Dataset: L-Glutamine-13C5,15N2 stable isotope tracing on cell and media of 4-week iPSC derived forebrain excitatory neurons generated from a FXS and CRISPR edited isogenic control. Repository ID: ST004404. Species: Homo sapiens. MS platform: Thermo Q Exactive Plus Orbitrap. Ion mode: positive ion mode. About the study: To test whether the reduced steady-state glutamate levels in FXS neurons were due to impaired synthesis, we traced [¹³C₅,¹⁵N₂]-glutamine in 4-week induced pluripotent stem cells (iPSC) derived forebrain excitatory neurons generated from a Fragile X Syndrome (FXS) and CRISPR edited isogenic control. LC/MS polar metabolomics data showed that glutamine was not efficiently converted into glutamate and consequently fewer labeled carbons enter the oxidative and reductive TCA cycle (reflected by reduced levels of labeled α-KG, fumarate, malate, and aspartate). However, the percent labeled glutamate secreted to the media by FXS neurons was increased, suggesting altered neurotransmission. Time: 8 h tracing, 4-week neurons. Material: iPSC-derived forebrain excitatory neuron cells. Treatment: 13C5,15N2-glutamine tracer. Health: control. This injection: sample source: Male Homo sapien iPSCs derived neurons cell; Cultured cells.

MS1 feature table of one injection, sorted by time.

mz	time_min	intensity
144.928	3.51	2.1e5
154.050	3.51	9.7e4
166.975	3.51	5.0e4
128.954	3.54	7.4e5
220.118	3.54	2.1e5
215.158	3.54	4.6e4
260.103	3.54	4.6e4
133.080	3.56	6.1e4
206.093	3.56	5.1e4
202.108	3.59	1.6e5
538.163	3.59	9.1e4
257.103	3.59	5.8e4
121.040	3.61	5.1e5
208.060	3.61	6.9e4
269.121	3.61	4.4e4
297.000	3.61	3.9e4
93.045	3.61	3.7e4
100.022	3.63	4.7e5
139.050	3.63	3.5e5
156.102	3.63	1.3e5
279.101	3.63	7.3e4
162.076	3.63	3.9e4
134.081	3.66	1.6e5
189.991	3.66	7.5e4
182.118	3.66	3.3e4
161.082	3.68	3.7e4
259.190	3.68	3.7e4
170.081	3.71	8.2e5
152.071	3.71	1.9e5
150.047	3.71	1.5e5
166.065	3.71	4.9e4
225.196	3.71	3.7e4
175.054	3.73	5.6e4
134.060	3.73	5.0e4
240.142	3.73	4.1e4
78.956	3.73	4.0e4
244.263	3.73	3.5e4
123.081	3.73	3.4e4
94.066	3.75	3.8e5
271.075	3.75	3.4e5
